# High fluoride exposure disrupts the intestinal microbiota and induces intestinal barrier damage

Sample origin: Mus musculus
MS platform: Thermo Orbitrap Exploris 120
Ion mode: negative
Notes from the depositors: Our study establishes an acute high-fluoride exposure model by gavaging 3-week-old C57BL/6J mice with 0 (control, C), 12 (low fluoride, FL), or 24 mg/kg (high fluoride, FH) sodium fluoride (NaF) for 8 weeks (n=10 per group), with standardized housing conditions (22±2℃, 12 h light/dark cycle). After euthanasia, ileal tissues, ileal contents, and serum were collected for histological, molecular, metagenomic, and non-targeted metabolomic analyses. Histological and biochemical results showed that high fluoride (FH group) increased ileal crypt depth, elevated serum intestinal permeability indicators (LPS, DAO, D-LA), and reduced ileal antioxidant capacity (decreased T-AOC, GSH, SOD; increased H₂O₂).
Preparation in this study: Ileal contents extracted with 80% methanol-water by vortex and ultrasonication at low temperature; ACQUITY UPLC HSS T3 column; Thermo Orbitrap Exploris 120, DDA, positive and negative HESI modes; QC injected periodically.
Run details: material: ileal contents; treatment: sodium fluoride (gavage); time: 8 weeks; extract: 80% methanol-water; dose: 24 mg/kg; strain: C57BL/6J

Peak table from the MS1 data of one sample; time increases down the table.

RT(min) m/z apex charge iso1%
1.08 200.0561 4.8e5 - -
1.08 453.1367 4.6e5 - -
1.08 582.1966 4.1e5 1 27
1.09 364.0557 2.2e6 1 11
1.09 112.9854 7.7e5 - -
1.09 502.1674 6.3e5 - -
1.09 199.0720 5.0e5 - -
1.09 88.0402 1.6e6 - -
1.09 329.0857 9.7e5 - -
1.09 444.1729 4.1e5 - -
1.10 339.1665 1.5e6 1 13
1.10 518.1745 8.4e5 1 19
1.10 361.0697 6.9e5 1 15
1.10 310.1134 4.8e5 - -
1.11 382.1360 6.3e5 - -
1.11 399.1149 3.7e5 - -
1.11 190.0718 2.6e6 1 8
1.12 292.1397 1.4e6 1 13
1.12 309.1186 5.3e5 - -
1.12 479.1587 3.8e5 - -
1.12 287.0547 1.2e6 - -
1.12 233.0121 9.4e5 - -
1.12 297.1186 7.8e5 1 14
1.12 287.0894 6.4e5 - -
1.12 345.1408 6.2e5 - -
1.12 372.0927 4.3e5 - -
1.12 322.0693 4.1e5 - -
1.12 388.1828 3.9e5 - -
1.12 289.0515 3.7e5 - -
1.12 205.0649 7.6e5 - -
1.12 417.0963 4.7e5 - -
1.12 170.8705 4.1e5 - -
1.13 485.1504 2.7e6 1 23
1.13 265.9884 2.4e6 1 7
1.13 257.9566 7.0e5 - -
1.13 215.1033 6.5e5 - -
1.13 274.0218 4.7e5 - -
1.13 361.1058 3.1e6 1 18
1.13 130.0871 3.0e6 1 6
1.13 491.1929 1.9e6 1 23
1.13 406.1036 1.2e6 1 18
1.13 576.2819 1.1e6 1 26
1.13 255.9596 1.1e6 - -
1.13 412.0600 7.5e5 1 23
1.13 367.0631 7.2e5 - -
1.13 351.0770 7.0e5 1 17
1.13 369.1143 3.8e5 - -
1.13 275.0227 3.7e5 - -
1.14 215.0325 2.2e6 1 8
1.14 112.9371 1.4e6 - -
1.14 205.0714 1.1e6 1 12
1.14 360.0980 5.9e5 - -
1.14 392.1125 5.2e5 1 23
1.14 133.0504 4.7e5 - -
1.14 273.1452 4.5e5 - -
1.14 317.0202 3.6e5 - -
1.14 230.1142 2.2e6 1 12
1.14 231.0982 9.4e5 - -
1.14 284.0250 7.1e5 - -
1.14 191.0558 5.9e5 - -
1.14 541.1582 5.8e5 1 25
1.14 125.0354 5.1e5 - -
1.14 287.1355 3.6e5 - -
1.15 303.0496 1.8e6 1 11
1.15 201.1241 1.5e6 1 10
1.15 213.0262 6.5e5 - -
1.15 181.0000 5.8e5 - -
1.15 427.1448 4.6e5 - -
1.15 281.9736 4.3e5 - -
1.15 363.1060 4.0e5 - -
1.15 237.0911 2.8e6 1 8
1.15 301.0690 5.3e5 - -
1.15 98.9557 4.7e5 - -
1.16 279.9950 6.8e5 - -
1.16 325.1065 5.7e5 - -
1.16 173.0452 1.3e6 1 10
1.16 330.0686 5.6e5 - -
1.16 328.0884 4.7e5 - -
1.17 186.0768 8.0e5 1 10
1.18 213.1241 2.3e6 - -
1.18 318.1301 5.8e5 1 12
1.21 293.0541 7.9e5 1 10
1.21 320.0729 7.7e5 1 14
1.22 75.0086 1.5e6 - -
1.22 303.0828 8.0e5 1 15
1.22 257.0775 7.2e5 1 11
1.22 238.0209 6.0e5 1 12
1.23 204.0874 5.0e5 1 9
1.24 214.0176 1.5e6 - -
1.24 87.0086 1.9e6 - -
1.26 346.1247 7.0e5 1 15
1.27 87.0086 1.9e6 - -
1.27 75.0087 1.6e6 - -
1.28 196.8845 4.8e5 - -
1.30 211.0721 5.8e5 - -
1.33 295.1030 3.1e6 - -
1.33 288.1197 1.7e6 - -
1.33 75.0087 1.6e6 - -
1.33 237.0876 4.0e5 1 12
1.33 160.8417 1.8e6 - -
